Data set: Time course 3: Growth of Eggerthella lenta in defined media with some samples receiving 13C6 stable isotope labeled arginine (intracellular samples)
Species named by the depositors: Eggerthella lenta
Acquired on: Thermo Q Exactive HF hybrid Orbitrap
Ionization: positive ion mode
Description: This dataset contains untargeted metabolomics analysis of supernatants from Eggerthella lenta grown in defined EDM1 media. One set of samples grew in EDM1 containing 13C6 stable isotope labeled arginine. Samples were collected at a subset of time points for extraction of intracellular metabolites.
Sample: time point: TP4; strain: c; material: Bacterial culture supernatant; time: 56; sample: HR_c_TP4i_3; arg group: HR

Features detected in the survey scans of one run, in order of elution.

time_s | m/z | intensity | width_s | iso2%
594 | 133.097 | 3.2e5 | 3 | -
594 | 180.136 | 2.5e5 | 3 | -
594 | 70.065 | 2.3e5 | 14 | -
594 | 150.059 | 2.3e5 | 105 | -
594 | 136.062 | 1.9e5 | 64 | -
594 | 182.123 | 1.7e5 | 3 | -
594 | 110.071 | 1.1e5 | 3 | -
594 | 60.257 | 1.1e5 | 3 | -
594 | 244.041 | 1.1e5 | 3 | -
594 | 137.111 | 1.1e5 | 2 | -
594 | 60.258 | 1.0e5 | 3 | -
594 | 122.081 | 9.9e4 | 3 | -
594 | 215.081 | 8.6e4 | 15 | -
594 | 147.113 | 8.6e4 | 3 | -
594 | 294.951 | 6.5e4 | 3 | -
594 | 106.050 | 5.9e4 | 5 | -
594 | 139.050 | 5.1e4 | 8 | -
594 | 195.123 | 5.1e4 | 16 | -
594 | 159.027 | 5.0e4 | 27 | -
594 | 181.988 | 4.9e4 | 39 | -
594 | 176.103 | 4.3e4 | 3 | -
595 | 74.060 | 1.8e5 | 14 | -
595 | 196.121 | 7.2e4 | 5 | -
595 | 99.055 | 3.7e4 | 10 | -
595 | 233.122 | 7.1e4 | 54 | -
595 | 214.009 | 3.9e4 | 5 | -
596 | 70.065 | 2.2e5 | 4 | -
596 | 214.123 | 8.0e4 | 7 | -
597 | 60.045 | 4.3e5 | 10 | -
597 | 214.126 | 7.9e4 | 6 | -
597 | 137.984 | 4.2e4 | 3 | -
599 | 142.939 | 8.4e4 | 6 | -
599 | 216.081 | 1.4e5 | 18 | -
599 | 106.050 | 5.8e4 | 5 | -
600 | 70.065 | 2.2e5 | 5 | -
600 | 214.052 | 7.4e4 | 5 | -
601 | 214.057 | 9.8e4 | 17 | -
601 | 214.130 | 7.1e4 | 8 | -
601 | 132.107 | 4.5e4 | 22 | -
603 | 213.968 | 4.6e4 | 8 | -
